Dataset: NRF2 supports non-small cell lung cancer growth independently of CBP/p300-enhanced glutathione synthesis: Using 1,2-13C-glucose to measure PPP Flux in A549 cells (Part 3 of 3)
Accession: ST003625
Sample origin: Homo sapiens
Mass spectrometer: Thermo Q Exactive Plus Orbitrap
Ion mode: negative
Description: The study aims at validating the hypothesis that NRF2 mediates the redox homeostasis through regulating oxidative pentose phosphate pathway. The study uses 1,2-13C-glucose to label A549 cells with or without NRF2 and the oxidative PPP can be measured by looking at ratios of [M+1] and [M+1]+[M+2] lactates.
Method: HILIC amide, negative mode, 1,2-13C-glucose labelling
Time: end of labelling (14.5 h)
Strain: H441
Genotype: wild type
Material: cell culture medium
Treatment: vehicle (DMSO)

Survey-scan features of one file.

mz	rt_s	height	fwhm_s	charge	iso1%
125.899	190	1.0e5	2	-	-
200.986	190	8.9e4	2	-	-
154.946	190	5.8e5	11	-	-
212.090	190	1.4e5	5	-	-
95.951	191	5.6e5	33	-	-
99.924	191	2.2e5	2	-	-
116.923	191	1.2e5	6	-	-
249.101	191	1.9e5	2	-	-
116.968	191	1.5e5	4	-	-
62.003	191	1.4e5	4	-	-
116.933	192	2.6e5	9	-	-
173.045	192	1.4e5	4	-	-
87.019	192	8.0e4	6	-	-
316.982	192	8.1e4	3	-	-
200.056	192	1.3e5	3	-	-
249.097	193	1.6e5	2	-	-
116.932	193	2.2e5	2	-	-
112.954	193	4.6e5	60	-	-
125.899	193	1.6e5	5	-	-
61.971	193	1.5e5	3	-	-
99.924	193	2.4e5	2	-	-
116.886	193	1.6e5	3	-	-
116.923	193	1.5e5	3	-	-
116.931	194	2.4e5	3	-	-
116.933	195	2.4e5	2	-	-
201.535	195	9.4e4	3	-	-
128.034	195	5.3e5	1	-	-
119.016	195	1.3e6	2	-	-
116.968	195	1.5e5	6	-	-
99.924	196	2.2e5	2	-	-
128.034	196	1.5e6	1	-	-
119.016	196	1.4e6	2	-	-
242.051	196	1.3e6	6	1	7
113.023	196	2.1e5	7	-	-
302.000	196	1.3e5	3	-	-
169.877	197	3.3e5	95	-	-
116.024	197	1.8e5	10	-	-
248.844	197	1.7e5	3	-	-
116.886	197	1.4e5	2	-	-
129.037	197	1.0e5	4	-	-
199.987	197	9.9e4	27	-	-
91.030	197	1.4e6	6	-	-
179.055	197	5.5e5	6	1	8
99.924	197	2.0e5	6	-	-
288.076	197	1.2e5	3	-	-
391.908	197	1.2e5	15	-	-
278.981	197	9.5e4	6	-	-
202.987	197	1.2e6	59	-	-
313.931	197	6.9e5	59	-	-
134.046	197	6.6e5	16	-	-
167.877	197	3.8e5	107	-	-
184.009	197	1.2e5	11	-	-
143.034	197	1.1e5	7	-	-
308.099	197	1.1e5	4	-	-
233.924	198	1.2e5	15	-	-
116.933	198	2.2e5	2	-	-
125.899	198	1.8e5	4	-	-
249.100	198	1.7e5	5	-	-
161.045	198	1.5e5	6	-	-
128.034	198	1.2e6	3	-	-
127.000	198	1.0e6	6	-	-
360.977	199	1.0e5	6	-	-
131.034	199	4.3e5	3	-	-
116.888	199	1.2e5	3	-	-
248.850	199	1.2e5	3	-	-
171.065	200	3.6e5	5	-	-
249.099	200	1.8e5	3	-	-
119.016	200	1.4e6	3	-	-
125.899	200	1.5e5	2	-	-
75.007	201	2.1e5	15	-	-
137.939	201	1.3e5	14	-	-
203.990	201	9.9e4	21	-	-
110.024	201	9.0e4	1	-	-
116.971	201	1.0e5	2	-	-
103.002	201	9.1e4	5	-	-
116.886	202	1.4e5	2	-	-
217.011	202	1.4e5	1	-	-
142.050	202	8.8e4	4	-	-
125.899	202	1.6e5	4	-	-
116.923	202	1.2e5	4	-	-
141.011	202	8.0e4	1	-	-
119.016	202	1.3e6	2	-	-
249.102	202	1.4e5	4	-	-
95.951	202	4.8e5	45	-	-
121.040	202	3.0e5	2	-	-
292.891	203	1.5e5	21	-	-
116.933	203	2.0e5	2	-	-
219.007	203	1.7e5	34	-	-
116.034	203	1.1e5	7	-	-
201.025	204	7.8e5	64	-	-
121.040	204	3.5e5	6	-	-
106.040	204	1.3e5	1	-	-
99.924	204	1.7e5	3	-	-
248.847	204	1.6e5	7	-	-
116.887	204	1.4e5	4	-	-
248.956	204	8.0e4	7	-	-
119.016	204	1.3e6	4	-	-
311.020	204	2.6e5	16	-	-
156.944	204	1.7e5	65	-	-
171.873	204	1.3e5	93	-	-
116.923	204	1.1e5	8	-	-
95.980	204	8.3e4	3	-	-
170.990	204	8.1e4	3	-	-
310.902	205	2.2e5	21	-	-
368.871	205	9.9e4	19	-	-
187.097	205	3.4e5	3	-	-
148.043	205	1.9e5	3	-	-
187.009	205	1.1e5	16	-	-
116.967	205	1.1e5	3	-	-
315.928	205	1.1e5	14	-	-
116.933	206	2.3e5	2	-	-
60.019	206	1.9e5	1	-	-
148.043	206	1.9e5	3	-	-
433.068	206	1.3e5	15	-	-
116.971	207	9.7e4	5	-	-
116.968	207	1.4e5	8	-	-
355.978	207	1.1e5	13	1	38
124.006	207	2.7e5	2	-	-
60.019	207	2.4e5	1	-	-
249.100	207	1.7e5	4	-	-
60.031	207	1.4e5	5	-	-
142.040	207	8.1e4	6	-	-
106.040	207	6.4e5	1	-	-
99.924	207	1.8e5	6	-	-
248.844	208	1.4e5	4	-	-
134.046	209	6.4e5	11	-	-
100.003	209	1.3e5	40	-	-
284.990	209	2.4e5	29	-	-
217.011	209	1.4e5	6	-	-
218.999	209	1.0e5	29	-	-
119.016	210	1.4e6	5	-	-
374.992	210	3.9e5	36	-	-
125.899	210	1.5e5	8	-	-
270.926	210	8.5e4	6	-	-
103.030	210	2.7e5	2	-	-
347.044	210	1.1e5	10	-	-
181.071	210	5.5e5	6	1	9
216.030	210	2.0e5	12	2	30
298.142	211	8.6e4	5	-	-
245.062	211	2.3e5	7	-	-
217.048	211	1.7e5	4	-	-
203.022	211	1.4e5	27	-	-
248.849	211	1.3e5	2	-	-
140.963	211	1.1e5	2	-	-
219.044	211	8.8e4	7	-	-
91.030	211	1.2e6	4	-	-
75.007	211	2.1e5	26	-	-
141.010	211	1.5e5	10	-	-
127.896	211	8.7e4	21	-	-
119.016	212	1.5e6	4	-	-
271.094	212	1.4e5	6	-	-
61.025	212	9.4e4	6	-	-
352.929	212	8.4e4	11	-	-
218.042	212	3.5e5	7	-	-
366.993	212	1.0e5	18	-	-
116.923	212	1.0e5	3	-	-
116.070	212	7.4e5	6	1	9
134.046	212	6.8e5	3	-	-
220.995	212	3.0e5	49	-	-
125.899	212	1.6e5	3	-	-
97.019	212	1.4e5	6	-	-
300.996	212	8.9e4	5	-	-
115.030	213	1.4e6	4	-	-
123.901	213	4.7e5	32	-	-
291.007	213	8.5e4	18	-	-
101.023	213	7.1e5	7	1	13
115.039	213	6.0e5	67	-	-
61.019	213	2.6e5	2	-	-
116.933	213	2.1e5	2	-	-
248.845	213	1.4e5	4	-	-
246.062	213	1.1e5	7	-	-
395.049	213	9.3e4	2	-	-
91.030	213	1.5e6	2	-	-
161.045	213	1.4e5	6	-	-
209.004	213	9.2e4	13	-	-
86.032	214	1.6e5	5	-	-
132.037	214	1.2e5	6	-	-
150.048	214	9.8e4	6	-	-
141.072	214	8.1e4	1	-	-
145.041	214	7.6e5	6	-	-
280.988	214	7.0e5	6	1	11
134.046	214	6.4e5	92	-	-
71.013	214	6.3e5	6	1	11
73.019	214	6.1e5	6	-	-
215.032	214	5.4e5	7	-	-
103.030	214	4.0e5	4	-	-
242.051	214	3.7e5	6	-	-
224.068	214	3.3e5	5	-	-
227.068	214	2.8e5	5	-	-
133.041	214	2.4e5	6	-	-
113.023	214	2.2e5	7	-	-
114.027	214	1.3e5	6	-	-
263.985	214	1.1e5	6	-	-
163.051	214	1.2e6	6	1	5
241.084	214	1.1e6	6	1	8
114.055	214	6.5e5	4	-	-
179.055	214	5.7e5	6	1	9
87.007	214	2.8e5	8	-	-
151.051	214	1.1e5	3	-	-
116.042	214	1.0e5	7	-	-
